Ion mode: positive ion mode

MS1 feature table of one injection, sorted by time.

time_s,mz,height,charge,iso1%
478,568.310,4.8e1,1,34
478,273.221,1.6e1,-,-
478,311.110,1.2e1,-,-
478,636.220,3.6e1,-,-
478,566.284,1.2e1,-,-
480,159.968,1.7e1,-,-
481,102.013,9.1e0,-,-
481,113.010,8.1e0,-,-
482,143.038,7.1e0,-,-
483,102.017,1.2e1,-,-
483,186.956,4.6e1,-,-
483,100.506,2.0e1,-,-
483,149.955,1.1e1,-,-
484,140.995,8.6e0,-,-
484,169.976,1.9e1,-,-
484,679.270,1.2e1,-,-
485,638.221,9.1e0,-,-
485,145.930,2.0e1,-,-
485,258.877,9.1e0,-,-
486,127.964,6.1e0,-,-
487,111.985,2.8e1,-,-
489,115.966,2.0e1,-,-
489,111.520,1.3e1,-,-
489,143.962,1.3e1,-,-
489,113.006,7.1e0,-,-
489,140.995,9.1e0,-,-
490,149.022,2.0e1,-,-
491,100.009,7.1e0,-,-
491,102.090,6.1e0,-,-
492,184.987,1.5e1,-,-
493,171.989,1.7e1,1,18
493,154.987,1.6e1,-,-
494,137.997,7.1e0,-,-
494,241.882,1.7e1,-,-
494,199.988,1.1e1,-,-
495,139.987,2.3e1,-,-
495,303.878,1.1e1,-,-
496,182.982,1.9e1,-,-
496,130.008,1.5e1,-,-
496,113.017,9.1e0,-,-
